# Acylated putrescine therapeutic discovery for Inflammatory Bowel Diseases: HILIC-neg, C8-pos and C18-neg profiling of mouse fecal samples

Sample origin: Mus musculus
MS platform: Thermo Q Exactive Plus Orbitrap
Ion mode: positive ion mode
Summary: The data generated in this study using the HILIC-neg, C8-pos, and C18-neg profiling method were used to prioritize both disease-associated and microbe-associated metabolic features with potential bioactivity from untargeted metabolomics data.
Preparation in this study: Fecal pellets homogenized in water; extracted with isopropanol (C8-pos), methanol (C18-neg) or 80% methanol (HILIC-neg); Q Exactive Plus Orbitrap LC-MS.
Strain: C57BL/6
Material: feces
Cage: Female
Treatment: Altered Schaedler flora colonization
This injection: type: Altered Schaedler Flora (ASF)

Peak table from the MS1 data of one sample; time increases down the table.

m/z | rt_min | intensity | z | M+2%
364.223 | 0.69 | 4.2e5 | - | -
330.166 | 0.69 | 4.1e5 | - | -
343.161 | 0.69 | 4.0e5 | - | -
258.206 | 0.69 | 4.0e5 | - | -
288.191 | 0.69 | 4.0e5 | - | -
562.343 | 0.69 | 3.8e5 | - | -
409.244 | 0.69 | 3.8e5 | - | -
371.193 | 0.69 | 3.7e5 | - | -
293.149 | 0.69 | 3.7e5 | - | -
344.197 | 0.69 | 3.7e5 | - | -
606.369 | 0.69 | 3.6e5 | - | -
242.150 | 0.69 | 3.5e5 | - | -
309.144 | 0.69 | 3.5e5 | - | -
334.176 | 0.69 | 3.5e5 | - | -
446.260 | 0.69 | 3.5e5 | - | -
338.170 | 0.69 | 3.5e5 | - | -
417.154 | 0.69 | 3.4e5 | - | -
365.170 | 0.69 | 3.4e5 | - | -
300.192 | 0.69 | 3.4e5 | - | -
350.171 | 0.69 | 3.2e5 | - | -
474.291 | 0.69 | 3.1e5 | - | -
340.197 | 0.69 | 3.0e5 | - | -
659.284 | 0.69 | 2.9e5 | - | -
259.129 | 0.69 | 2.9e5 | - | -
382.197 | 0.69 | 2.9e5 | - | -
349.175 | 0.69 | 2.9e5 | - | -
377.171 | 0.69 | 2.9e5 | - | -
342.166 | 0.69 | 2.9e5 | - | -
348.176 | 0.69 | 2.9e5 | - | -
305.160 | 0.69 | 2.9e5 | - | -
388.186 | 0.69 | 2.9e5 | - | -
373.173 | 0.69 | 2.8e5 | - | -
562.222 | 0.69 | 2.8e5 | - | -
254.102 | 0.69 | 2.8e5 | - | -
350.218 | 0.69 | 2.7e5 | - | -
336.155 | 0.69 | 2.7e5 | - | -
316.186 | 0.69 | 2.7e5 | - | -
231.046 | 0.69 | 2.7e5 | - | -
455.249 | 0.69 | 2.6e5 | - | -
376.186 | 0.69 | 2.6e5 | - | -
